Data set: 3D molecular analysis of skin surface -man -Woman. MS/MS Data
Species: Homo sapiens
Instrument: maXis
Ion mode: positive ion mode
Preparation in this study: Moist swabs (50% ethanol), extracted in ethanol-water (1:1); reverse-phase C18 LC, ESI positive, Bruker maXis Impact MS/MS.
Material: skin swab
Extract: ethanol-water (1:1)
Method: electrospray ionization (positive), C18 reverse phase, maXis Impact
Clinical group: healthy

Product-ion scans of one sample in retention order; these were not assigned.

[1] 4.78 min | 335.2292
127.101 48
147.071 100
156.941 49
165.996 29
167.924 37
189.110 45
193.108 38
197.913 34
205.032 38
209.144 38
210.101 37
217.204 51
221.138 63
229.068 43
233.155 32
234.159 42
235.086 41
244.990 38
251.173 47
255.151 39
262.998 41
264.857 43
277.208 47
279.270 49
283.178 41
286.908 35
295.031 41
307.319 47
319.975 28
333.144 51
333.196 28

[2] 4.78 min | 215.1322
105.053 100
144.098 98
155.101 92
172.092 74
186.984 16
196.123 84
198.112 97
213.117 50

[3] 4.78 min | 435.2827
107.081 34
125.090 40
129.065 39
141.163 29
156.104 48
157.011 31
171.127 46
233.137 45
275.158 51
285.137 51
319.064 39
319.210 46
321.169 51
329.247 26
337.196 88
343.135 47
346.124 40
350.350 38
361.175 16
363.232 18
375.155 49
375.205 39
377.023 58
383.168 43
391.169 46
393.218 54
397.158 35
397.222 20
398.297 49
399.255 22
401.266 38
415.250 59
432.363 44
433.202 44
433.257 100
433.345 39

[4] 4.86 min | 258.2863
103.925 88
140.816 69
174.997 57
176.001 55
181.155 92
201.234 78
209.167 59
223.044 100
227.063 100
239.827 63
244.164 67
254.906 98
256.245 78

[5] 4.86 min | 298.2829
112.110 34
130.995 34
169.082 19
169.126 45
171.161 10
200.075 36
207.014 43
207.140 32
213.036 41
229.031 43
233.955 37
235.956 35
239.085 50
243.182 28
250.247 43
255.065 41
257.109 50
257.243 37
262.153 34
268.259 46
278.110 50
280.105 29
280.149 36
280.222 53
280.264 100
281.261 31
282.274 35
296.116 42
296.198 46
296.259 36
296.283 41

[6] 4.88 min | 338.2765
130.071 81
131.138 9
137.092 93
203.022 100
223.130 65
228.119 81
244.988 54
245.010 100
249.008 70
265.135 24
269.260 56
272.894 94
275.921 72
277.182 74
283.077 98
293.215 74
303.184 67
311.122 28
319.199 93
322.164 70
335.954 74
336.143 72
336.180 63

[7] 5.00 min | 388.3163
143.080 76
191.064 64
195.098 67
209.046 78
217.116 26
221.081 69
243.086 66
263.140 66
277.205 48
284.268 100
331.175 67
333.184 71
351.274 45
359.781 17
369.295 57
371.179 69
371.901 38
381.184 29
386.170 67
386.307 69

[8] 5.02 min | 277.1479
131.001 98
142.997 88
167.185 37
190.094 85
195.137 73
229.194 100
238.113 98
241.080 98
275.095 78

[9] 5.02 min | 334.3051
110.975 82
157.100 75
191.102 61
193.138 71
199.069 86
217.096 91
223.091 98
233.149 55
238.132 61
251.019 46
267.116 61
273.145 55
275.201 71
277.132 39
299.227 64
305.118 59
308.922 71
310.144 23
313.131 70
316.277 100
317.286 27
321.857 52
332.111 46
332.142 68
332.171 100
332.177 86
332.317 66
332.668 75

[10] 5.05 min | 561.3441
96.957 26
133.084 26
140.068 31
146.078 32
172.141 39
177.120 29
188.107 36
211.094 66
232.090 28
261.107 29
262.041 27
279.134 29
319.189 34
321.886 35
331.131 32
337.210 38
346.223 36
369.253 27
373.218 34
375.212 34
401.206 29
406.080 30
414.238 36
434.194 29
451.253 42
474.302 36
497.085 30
498.244 27
529.472 28
531.301 31
541.348 27
542.358 29
551.476 38
558.329 29
559.049 29
561.339 100

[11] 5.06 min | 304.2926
123.008 23
165.123 18
169.978 14
199.054 10
201.118 36
205.825 25
207.097 19
223.050 22
242.981 18
256.258 18
257.269 20
260.985 23
265.217 13
268.077 23
268.262 57
273.763 23
274.706 19
286.269 100
287.167 21
287.231 28
287.279 18
288.349 8
302.174 17

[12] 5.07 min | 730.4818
101.058 35
105.072 29
110.094 34
133.098 31
171.136 65
177.053 33
184.111 36
191.094 35
225.127 34
246.083 28
277.092 28
285.083 30
292.810 31
343.149 33
351.927 27
354.051 43
368.691 39
393.170 31
409.351 27
410.253 29
420.295 31
541.274 29
562.197 26
591.304 27
592.303 30
613.940 29
669.076 31
684.343 40
693.736 40
703.890 31
712.039 36
713.432 100
714.420 36
715.623 38
726.364 34
726.745 27
